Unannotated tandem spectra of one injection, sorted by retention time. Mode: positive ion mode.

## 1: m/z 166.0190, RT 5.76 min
{65.038, 10} / {65.042, 11} / {77.040, 20} / {77.044, 27} / {79.056, 28} / {80.054, 7} / {84.961, 53} / {93.036, 8} / {103.021, 15} / {105.039, 15} / {115.053, 6} / {121.028, 100} / {121.037, 19} / {122.041, 6} / {139.058, 7} / {148.041, 8} / {149.021, 17} / {149.029, 39}

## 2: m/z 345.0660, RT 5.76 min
{96.083, 26} / {149.023, 100} / {149.030, 42} / {150.030, 22} / {165.026, 31} / {177.148, 21} / {177.969, 33} / {182.056, 23} / {206.147, 24} / {207.070, 32} / {221.957, 49} / {221.972, 20} / {229.045, 28} / {229.052, 23} / {263.101, 23} / {264.096, 21} / {264.134, 31} / {305.212, 24}

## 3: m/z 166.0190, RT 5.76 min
{65.036, 4} / {65.041, 29} / {74.020, 5} / {77.039, 27} / {79.055, 17} / {84.960, 39} / {93.032, 8} / {103.023, 4} / {105.032, 10} / {121.031, 100} / {121.067, 4} / {122.042, 4} / {139.058, 4} / {140.053, 3} / {148.039, 11} / {149.024, 33} / {149.034, 17} / {150.033, 10}

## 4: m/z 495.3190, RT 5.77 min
{88.053, 64} / {133.031, 41} / {149.027, 84} / {207.057, 45} / {207.066, 100} / {229.048, 77} / {232.082, 67} / {247.068, 49} / {277.154, 48} / {304.097, 48} / {384.148, 40} / {413.265, 44} / {418.743, 55} / {432.178, 41} / {435.234, 41} / {436.217, 60} / {443.338, 49} / {461.211, 41}

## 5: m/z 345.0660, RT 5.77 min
{149.032, 55} / {151.087, 40} / {155.042, 38} / {170.159, 40} / {201.066, 44} / {207.061, 52} / {207.073, 44} / {215.108, 37} / {217.963, 39} / {229.049, 64} / {246.132, 42} / {263.096, 89} / {263.181, 45} / {263.197, 71} / {264.138, 100} / {267.101, 54} / {283.179, 48} / {305.141, 38}

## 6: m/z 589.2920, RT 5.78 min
{164.027, 71} / {239.121, 48} / {245.105, 49} / {265.116, 100} / {266.120, 65} / {350.159, 46} / {383.761, 57} / {399.104, 61} / {429.003, 51} / {449.218, 62} / {450.149, 57} / {502.189, 48} / {507.252, 49} / {510.711, 54} / {544.295, 49} / {553.265, 52} / {567.794, 54} / {572.202, 67}

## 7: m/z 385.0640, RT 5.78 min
{114.093, 18} / {149.022, 81} / {149.033, 20} / {193.052, 100} / {197.094, 10} / {207.068, 32} / {221.089, 18} / {229.046, 24} / {286.088, 37} / {303.171, 25} / {303.183, 16} / {304.089, 33} / {304.102, 49} / {304.183, 9} / {304.196, 12} / {331.253, 9} / {345.171, 20} / {345.184, 49}

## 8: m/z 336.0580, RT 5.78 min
{149.134, 6} / {189.061, 5} / {191.090, 7} / {218.100, 6} / {221.117, 5} / {221.130, 6} / {244.125, 6} / {246.093, 100} / {247.092, 5} / {249.102, 5} / {250.106, 5} / {255.135, 12} / {265.172, 5} / {272.081, 8} / {318.077, 33} / {319.086, 5} / {319.163, 4} / {319.193, 4}

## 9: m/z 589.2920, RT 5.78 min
{207.055, 41} / {251.146, 42} / {265.118, 36} / {305.125, 41} / {321.190, 42} / {345.088, 44} / {403.189, 46} / {406.203, 47} / {426.158, 49} / {439.238, 52} / {459.802, 36} / {461.363, 56} / {473.160, 36} / {476.247, 100} / {480.212, 37} / {486.151, 86} / {545.274, 43} / {572.209, 47}

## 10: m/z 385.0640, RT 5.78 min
{149.023, 86} / {149.033, 13} / {193.054, 100} / {194.054, 17} / {207.062, 14} / {221.090, 14} / {221.105, 10} / {229.050, 10} / {229.177, 9} / {270.042, 9} / {286.090, 15} / {286.104, 16} / {303.169, 38} / {304.088, 18} / {304.101, 55} / {304.140, 11} / {345.181, 53} / {368.292, 9}

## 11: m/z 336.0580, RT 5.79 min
{110.034, 9} / {113.120, 9} / {147.125, 10} / {165.097, 14} / {166.088, 14} / {212.085, 10} / {233.071, 16} / {246.093, 100} / {247.100, 33} / {254.123, 17} / {279.160, 19} / {279.177, 8} / {301.238, 9} / {318.069, 22} / {318.085, 27} / {318.205, 13} / {319.092, 13} / {319.232, 11}

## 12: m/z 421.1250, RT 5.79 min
{127.038, 20} / {138.061, 13} / {149.023, 77} / {189.054, 53} / {207.065, 100} / {240.066, 12} / {247.100, 41} / {257.102, 15} / {267.130, 15} / {277.075, 48} / {277.137, 18} / {295.138, 13} / {333.165, 15} / {340.152, 13} / {361.164, 19} / {403.181, 31} / {403.207, 20} / {403.232, 17}

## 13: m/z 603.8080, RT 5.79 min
{73.036, 67} / {144.112, 51} / {177.109, 49} / {207.061, 94} / {263.088, 44} / {265.107, 100} / {293.238, 50} / {345.201, 60} / {380.268, 49} / {382.137, 57} / {422.118, 56} / {431.205, 48} / {444.138, 61} / {447.726, 47} / {458.230, 47} / {552.874, 73} / {579.602, 52} / {587.226, 47}

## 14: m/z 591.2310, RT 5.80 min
{149.019, 4} / {207.064, 5} / {253.030, 3} / {268.722, 6} / {279.175, 10} / {410.250, 5} / {417.205, 11} / {447.277, 5} / {449.177, 5} / {480.219, 7} / {487.188, 4} / {491.128, 3} / {491.151, 5} / {529.268, 4} / {533.136, 6} / {533.182, 5} / {577.395, 6} / {591.236, 100}

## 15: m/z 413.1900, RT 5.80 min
{112.108, 23} / {112.117, 38} / {149.029, 100} / {180.133, 27} / {181.086, 22} / {197.077, 24} / {207.066, 43} / {227.165, 31} / {233.115, 24} / {262.209, 32} / {298.046, 38} / {332.122, 57} / {332.181, 61} / {332.200, 28} / {338.161, 22} / {372.106, 38} / {373.137, 45} / {413.188, 64}

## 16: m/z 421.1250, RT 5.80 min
{129.055, 14} / {149.021, 100} / {149.028, 62} / {189.056, 37} / {207.065, 62} / {207.077, 35} / {247.098, 44} / {277.071, 83} / {277.140, 21} / {333.204, 32} / {335.106, 21} / {339.111, 17} / {359.117, 17} / {380.140, 16} / {381.134, 15} / {381.160, 19} / {403.206, 34} / {403.224, 23}

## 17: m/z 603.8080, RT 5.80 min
{121.105, 62} / {125.064, 60} / {207.063, 66} / {208.069, 79} / {210.158, 59} / {263.128, 69} / {329.104, 76} / {342.033, 60} / {343.129, 93} / {402.238, 59} / {442.217, 100} / {457.336, 64} / {510.196, 69} / {555.403, 93} / {582.829, 76} / {588.239, 66} / {596.740, 66}

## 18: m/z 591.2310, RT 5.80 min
{133.084, 55} / {199.110, 56} / {210.150, 72} / {259.053, 68} / {265.102, 85} / {335.193, 69} / {350.179, 61} / {428.141, 85} / {429.203, 61} / {431.136, 84} / {445.092, 55} / {450.240, 100} / {453.088, 69} / {478.178, 57} / {533.196, 100} / {534.214, 72} / {571.736, 56} / {582.120, 53}

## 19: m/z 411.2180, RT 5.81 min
{112.112, 100} / {112.120, 30} / {149.025, 99} / {153.059, 17} / {189.053, 21} / {197.058, 52} / {212.062, 19} / {234.117, 18} / {254.138, 23} / {268.117, 26} / {279.128, 34} / {279.140, 68} / {284.226, 21} / {298.206, 19} / {329.154, 20} / {330.178, 28} / {361.215, 51} / {368.172, 19}

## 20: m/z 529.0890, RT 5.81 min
{112.112, 54} / {125.095, 56} / {211.083, 62} / {217.130, 70} / {301.707, 64} / {305.214, 66} / {315.143, 61} / {336.264, 68} / {381.078, 76} / {381.103, 95} / {381.118, 58} / {382.097, 66} / {390.168, 85} / {486.265, 60} / {488.208, 85} / {511.123, 100} / {513.262, 57} / {524.283, 66}

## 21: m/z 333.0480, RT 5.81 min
{112.114, 34} / {152.072, 29} / {177.102, 100} / {177.111, 38} / {184.078, 19} / {195.112, 22} / {245.063, 24} / {251.181, 22} / {252.142, 20} / {273.055, 50} / {287.073, 36} / {289.050, 87} / {289.059, 24} / {291.066, 17} / {293.143, 19} / {304.076, 21} / {305.082, 85} / {315.072, 46}

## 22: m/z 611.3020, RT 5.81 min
{112.111, 31} / {207.062, 33} / {210.152, 29} / {229.780, 41} / {289.227, 48} / {330.103, 34} / {343.673, 37} / {386.154, 29} / {388.284, 100} / {407.194, 37} / {414.181, 29} / {416.734, 27} / {427.151, 30} / {562.277, 29} / {575.368, 31} / {582.301, 27} / {594.252, 32} / {603.253, 70}

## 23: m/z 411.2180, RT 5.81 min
{83.086, 27} / {112.108, 38} / {112.113, 100} / {125.057, 27} / {149.023, 47} / {197.065, 29} / {209.167, 40} / {215.084, 58} / {237.066, 25} / {251.142, 39} / {268.115, 26} / {279.131, 63} / {279.143, 42} / {329.127, 28} / {329.178, 41} / {361.210, 90} / {361.237, 33} / {394.160, 38}

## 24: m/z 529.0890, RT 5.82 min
{147.068, 35} / {149.029, 41} / {153.101, 45} / {193.163, 46} / {207.065, 55} / {207.074, 27} / {228.158, 29} / {278.221, 54} / {283.111, 36} / {293.034, 44} / {313.210, 29} / {381.095, 100} / {382.104, 51} / {386.138, 35} / {409.223, 49} / {511.119, 56} / {511.175, 39} / {511.263, 36}

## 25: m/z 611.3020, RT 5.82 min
{110.066, 51} / {112.116, 46} / {133.095, 43} / {161.047, 94} / {208.067, 46} / {307.191, 44} / {338.025, 49} / {381.239, 61} / {387.125, 60} / {388.169, 48} / {411.155, 45} / {424.842, 49} / {442.742, 69} / {483.246, 66} / {522.225, 56} / {538.437, 100} / {539.432, 54} / {602.937, 52}

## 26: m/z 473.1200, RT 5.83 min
{89.060, 8} / {149.025, 96} / {150.027, 5} / {153.095, 5} / {193.052, 100} / {194.052, 14} / {207.068, 18} / {237.076, 38} / {238.081, 3} / {265.107, 44} / {265.129, 3} / {277.073, 4} / {281.101, 10} / {335.107, 5} / {391.159, 7} / {428.212, 7} / {450.223, 7} / {450.735, 3}

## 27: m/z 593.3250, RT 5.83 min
{89.065, 100} / {133.087, 38} / {135.047, 19} / {144.075, 63} / {151.039, 25} / {166.092, 42} / {171.105, 19} / {207.072, 25} / {221.141, 48} / {265.098, 18} / {335.075, 22} / {443.127, 19} / {487.232, 18} / {489.075, 19} / {550.387, 34} / {558.216, 19} / {559.165, 24} / {577.184, 18}

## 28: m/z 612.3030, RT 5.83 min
{123.094, 68} / {142.130, 73} / {177.117, 63} / {238.107, 100} / {350.210, 47} / {367.126, 45} / {419.057, 51} / {448.219, 44} / {500.263, 65} / {501.883, 45} / {510.280, 49} / {511.117, 64} / {516.218, 51} / {550.301, 73} / {566.206, 54} / {571.303, 72} / {577.278, 63} / {590.813, 64}

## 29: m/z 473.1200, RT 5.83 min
{89.061, 9} / {133.083, 6} / {149.024, 100} / {150.030, 9} / {193.047, 76} / {193.056, 50} / {194.057, 18} / {207.067, 20} / {237.073, 15} / {237.083, 14} / {265.107, 41} / {281.106, 10} / {339.094, 5} / {342.149, 4} / {362.180, 4} / {392.153, 4} / {392.199, 5} / {450.731, 7}

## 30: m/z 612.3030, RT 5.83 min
{133.085, 39} / {149.020, 35} / {207.065, 100} / {215.129, 24} / {266.114, 31} / {307.098, 24} / {317.047, 22} / {323.091, 22} / {367.215, 22} / {419.050, 22} / {428.801, 44} / {478.165, 52} / {480.228, 22} / {530.901, 25} / {531.182, 23} / {546.629, 29} / {572.160, 22} / {593.349, 40}

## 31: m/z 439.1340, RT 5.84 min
{112.113, 1} / {121.030, 1} / {129.057, 2} / {149.023, 72} / {150.027, 2} / {157.047, 4} / {175.037, 1} / {189.056, 42} / {190.060, 2} / {207.066, 100} / {208.071, 6} / {247.099, 21} / {248.101, 2} / {265.110, 27} / {266.109, 2} / {277.070, 3} / {335.112, 2} / {393.223, 2}

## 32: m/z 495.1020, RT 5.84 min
{101.061, 20} / {149.025, 53} / {177.118, 22} / {207.065, 100} / {258.991, 64} / {263.034, 29} / {265.105, 93} / {273.100, 24} / {287.166, 40} / {295.036, 20} / {317.031, 36} / {417.786, 23} / {419.059, 25} / {454.128, 20} / {467.192, 26} / {477.142, 42} / {478.262, 41} / {487.239, 48}

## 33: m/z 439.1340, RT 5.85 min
{149.024, 85} / {150.021, 1} / {150.031, 2} / {150.038, 1} / {157.048, 4} / {157.056, 4} / {189.056, 43} / {190.061, 2} / {207.066, 100} / {208.069, 6} / {208.081, 2} / {247.097, 16} / {248.103, 2} / {265.108, 24} / {266.110, 2} / {277.072, 7} / {335.111, 2} / {335.125, 2}

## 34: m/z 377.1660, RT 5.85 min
{103.061, 53} / {121.065, 31} / {121.110, 57} / {141.079, 28} / {149.025, 100} / {154.001, 28} / {163.083, 41} / {207.079, 36} / {210.151, 28} / {230.084, 33} / {233.122, 32} / {237.074, 23} / {258.986, 24} / {272.101, 25} / {289.176, 50} / {295.186, 27} / {331.186, 46} / {359.183, 23}

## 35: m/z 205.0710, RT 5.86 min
{127.054, 46} / {128.046, 2} / {128.060, 13} / {128.070, 3} / {129.064, 2} / {131.051, 2} / {164.063, 3} / {165.071, 9} / {166.069, 2} / {176.064, 2} / {178.078, 17} / {179.080, 2} / {179.094, 3} / {189.070, 34} / {190.079, 84} / {191.084, 13} / {202.079, 40} / {203.085, 100}

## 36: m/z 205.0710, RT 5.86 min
{126.050, 2} / {127.055, 51} / {128.048, 2} / {128.063, 7} / {149.020, 2} / {164.065, 1} / {165.066, 4} / {165.075, 4} / {166.075, 2} / {177.076, 1} / {178.078, 17} / {178.091, 4} / {179.087, 2} / {189.071, 38} / {190.078, 76} / {191.083, 6} / {202.079, 41} / {203.086, 100}

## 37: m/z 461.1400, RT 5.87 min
{109.107, 7} / {133.086, 5} / {149.026, 22} / {157.052, 6} / {172.052, 5} / {189.053, 4} / {207.069, 29} / {215.091, 8} / {237.073, 8} / {247.101, 6} / {255.085, 4} / {259.994, 6} / {265.110, 100} / {266.115, 4} / {379.215, 4} / {425.266, 4} / {443.206, 8} / {461.142, 60}

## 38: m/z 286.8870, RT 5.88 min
{98.981, 74} / {98.990, 39} / {112.109, 49} / {112.115, 53} / {125.008, 23} / {204.981, 32} / {206.112, 25} / {215.084, 46} / {216.089, 53} / {232.119, 38} / {239.086, 34} / {241.101, 100} / {244.078, 31} / {244.092, 57} / {259.108, 48} / {260.128, 23} / {269.099, 39} / {270.100, 34}

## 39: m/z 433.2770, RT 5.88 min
{113.115, 25} / {149.023, 60} / {207.065, 51} / {223.148, 20} / {229.059, 32} / {251.137, 32} / {251.153, 27} / {278.995, 24} / {289.140, 31} / {305.163, 31} / {333.217, 44} / {337.266, 22} / {351.221, 27} / {351.237, 100} / {352.227, 27} / {375.177, 40} / {387.140, 24} / {397.203, 20}

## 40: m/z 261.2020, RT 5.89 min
{97.078, 100} / {98.081, 4} / {104.070, 1} / {105.035, 1} / {105.069, 1} / {106.039, 1} / {117.068, 2} / {119.086, 2} / {134.095, 1} / {147.122, 1} / {149.023, 3} / {164.134, 1} / {179.155, 72} / {180.157, 7} / {182.952, 2} / {213.984, 1} / {216.109, 2} / {217.083, 1}

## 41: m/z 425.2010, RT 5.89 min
{105.072, 41} / {112.117, 31} / {149.025, 59} / {204.978, 100} / {204.989, 84} / {207.068, 29} / {210.114, 31} / {211.002, 59} / {211.052, 57} / {229.055, 28} / {271.109, 33} / {271.830, 38} / {321.073, 60} / {343.175, 34} / {364.131, 33} / {385.150, 30} / {407.183, 40} / {407.238, 37}

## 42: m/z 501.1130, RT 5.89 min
{112.114, 19} / {149.019, 11} / {201.025, 12} / {207.063, 18} / {219.021, 32} / {219.033, 10} / {227.080, 12} / {266.120, 13} / {269.042, 72} / {270.038, 11} / {290.095, 19} / {291.118, 10} / {323.154, 10} / {367.036, 12} / {400.302, 11} / {425.091, 100} / {426.088, 16} / {443.095, 60}

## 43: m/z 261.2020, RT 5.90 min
{70.067, 2} / {97.076, 87} / {98.079, 5} / {105.037, 1} / {113.963, 1} / {121.102, 1} / {127.056, 1} / {129.044, 1} / {149.020, 1} / {155.088, 2} / {160.040, 2} / {162.052, 1} / {172.087, 1} / {179.155, 100} / {180.158, 8} / {193.110, 1} / {219.006, 1} / {244.122, 2}

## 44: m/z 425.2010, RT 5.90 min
{96.082, 57} / {149.021, 52} / {166.059, 49} / {179.075, 42} / {179.085, 46} / {204.977, 100} / {204.990, 82} / {210.113, 48} / {231.126, 57} / {256.139, 46} / {263.019, 63} / {321.060, 81} / {332.280, 75} / {343.160, 54} / {361.258, 58} / {369.171, 46} / {381.164, 44} / {385.159, 42}

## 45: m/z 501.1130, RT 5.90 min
{59.057, 14} / {189.053, 20} / {207.064, 37} / {219.023, 60} / {229.057, 13} / {237.033, 25} / {265.108, 29} / {269.037, 33} / {293.236, 11} / {327.084, 13} / {383.166, 14} / {390.228, 27} / {419.168, 14} / {425.083, 100} / {426.092, 22} / {443.085, 46} / {444.094, 29} / {492.260, 16}

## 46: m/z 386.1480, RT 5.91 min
{137.062, 1} / {260.109, 34} / {260.120, 7} / {261.112, 5} / {276.157, 1} / {284.253, 1} / {284.267, 1} / {286.087, 89} / {287.091, 10} / {304.097, 100} / {304.138, 2} / {305.097, 8} / {305.108, 7}

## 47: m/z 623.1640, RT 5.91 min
{133.086, 19} / {144.072, 9} / {144.081, 21} / {149.027, 9} / {166.089, 16} / {177.110, 9} / {188.107, 20} / {207.069, 22} / {210.115, 11} / {229.046, 100} / {230.053, 9} / {232.137, 12} / {265.102, 11} / {265.120, 16} / {363.148, 13} / {417.141, 18} / {605.937, 9} / {606.358, 9}

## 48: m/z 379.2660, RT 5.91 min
{109.100, 9} / {149.024, 29} / {170.114, 15} / {170.120, 32} / {188.122, 10} / {188.134, 13} / {193.085, 11} / {207.066, 16} / {235.129, 9} / {251.131, 17} / {270.207, 100} / {271.209, 26} / {291.189, 9} / {291.204, 9} / {297.122, 9} / {297.178, 10} / {339.189, 10} / {361.167, 10}

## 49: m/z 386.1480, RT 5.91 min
{83.088, 1} / {226.050, 1} / {242.097, 1} / {260.108, 42} / {261.115, 5} / {266.253, 2} / {284.261, 4} / {286.086, 87} / {287.090, 14} / {304.097, 100} / {304.133, 1} / {305.095, 6} / {305.108, 5} / {305.155, 1}

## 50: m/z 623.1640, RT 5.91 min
{144.075, 8} / {149.025, 25} / {207.059, 10} / {207.069, 29} / {224.159, 9} / {229.044, 100} / {229.056, 58} / {230.050, 17} / {247.070, 9} / {265.108, 13} / {318.154, 9} / {399.108, 16} / {432.111, 10} / {488.368, 8} / {547.135, 8} / {595.129, 8} / {605.340, 11} / {615.259, 10}

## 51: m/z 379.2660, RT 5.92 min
{107.092, 20} / {124.078, 22} / {149.023, 25} / {170.115, 24} / {188.131, 30} / {207.062, 39} / {209.080, 24} / {209.123, 21} / {270.204, 100} / {270.217, 73} / {271.209, 42} / {279.148, 22} / {291.173, 26} / {291.187, 33} / {297.226, 22} / {333.205, 25} / {339.155, 20} / {379.271, 41}

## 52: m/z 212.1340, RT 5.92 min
{55.058, 8} / {69.070, 100} / {69.078, 19} / {70.074, 6} / {83.052, 5} / {83.083, 12} / {83.088, 10} / {84.083, 5} / {84.098, 4} / {112.075, 80} / {113.080, 5} / {115.059, 8} / {130.087, 78} / {131.052, 5} / {131.091, 4} / {141.077, 4} / {153.020, 7} / {155.091, 4}

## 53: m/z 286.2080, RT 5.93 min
{100.989, 7} / {107.092, 8} / {112.079, 7} / {112.113, 40} / {123.119, 7} / {141.126, 8} / {145.023, 14} / {149.024, 11} / {158.154, 100} / {159.158, 7} / {172.092, 9} / {177.100, 12} / {186.028, 8} / {202.085, 7} / {204.165, 10} / {204.986, 12} / {245.125, 11} / {258.094, 30}

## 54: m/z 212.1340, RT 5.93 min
{55.052, 5} / {69.071, 100} / {70.071, 3} / {70.080, 3} / {83.089, 15} / {84.082, 7} / {84.965, 4} / {88.959, 3} / {104.064, 4} / {112.076, 61} / {112.085, 11} / {113.083, 6} / {130.087, 62} / {131.089, 3} / {139.100, 3} / {156.080, 3} / {163.059, 2} / {195.162, 3}

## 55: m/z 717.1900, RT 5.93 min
{169.086, 3} / {301.137, 2} / {359.180, 2} / {376.147, 2} / {378.205, 2} / {384.203, 2} / {415.155, 2} / {415.172, 3} / {448.301, 2} / {471.084, 2} / {478.143, 3} / {482.900, 2} / {513.241, 2} / {544.248, 2} / {574.264, 2} / {664.433, 4} / {703.300, 2} / {717.194, 100}

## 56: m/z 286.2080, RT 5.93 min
{92.050, 10} / {111.120, 10} / {112.112, 10} / {135.077, 16} / {145.016, 31} / {149.022, 46} / {158.150, 61} / {158.163, 100} / {159.156, 14} / {160.986, 13} / {174.055, 10} / {177.145, 8} / {189.043, 7} / {202.089, 8} / {205.063, 11} / {212.167, 7} / {241.099, 8} / {258.095, 15}

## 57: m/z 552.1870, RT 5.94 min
{89.058, 4} / {89.066, 4} / {133.089, 3} / {149.023, 100} / {150.025, 4} / {193.051, 60} / {194.053, 4} / {194.062, 4} / {211.034, 1} / {237.077, 30} / {265.112, 1} / {281.103, 79} / {282.109, 9} / {325.127, 2} / {430.123, 1} / {473.152, 4} / {534.230, 1} / {535.332, 1}

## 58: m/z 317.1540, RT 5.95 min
{119.083, 8} / {123.051, 10} / {123.117, 13} / {128.068, 7} / {131.087, 8} / {132.088, 9} / {160.082, 11} / {161.104, 7} / {174.025, 11} / {177.146, 10} / {218.005, 9} / {218.018, 13} / {221.062, 9} / {235.109, 100} / {235.154, 11} / {236.107, 14} / {300.274, 11} / {308.165, 7}

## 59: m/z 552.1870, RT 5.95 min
{89.059, 3} / {121.032, 1} / {133.086, 7} / {149.024, 100} / {150.027, 5} / {193.050, 46} / {194.054, 4} / {237.078, 21} / {238.076, 1} / {243.157, 1} / {281.103, 69} / {282.108, 4} / {429.106, 2} / {429.121, 3} / {473.143, 5} / {473.168, 1} / {474.146, 1} / {517.176, 1}

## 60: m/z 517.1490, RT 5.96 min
{73.027, 4} / {89.059, 13} / {133.088, 7} / {149.025, 81} / {175.039, 4} / {193.050, 100} / {194.057, 10} / {207.073, 4} / {237.077, 19} / {263.088, 5} / {281.100, 10} / {281.116, 11} / {290.168, 5} / {472.255, 4} / {499.297, 9} / {500.316, 4} / {507.784, 4} / {517.155, 6}

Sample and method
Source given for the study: cover crops
Preparation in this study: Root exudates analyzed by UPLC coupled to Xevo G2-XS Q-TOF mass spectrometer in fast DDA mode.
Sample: material: root exudate
Dataset: CoverCrop RootExudates LCMS/MS DDA
Repository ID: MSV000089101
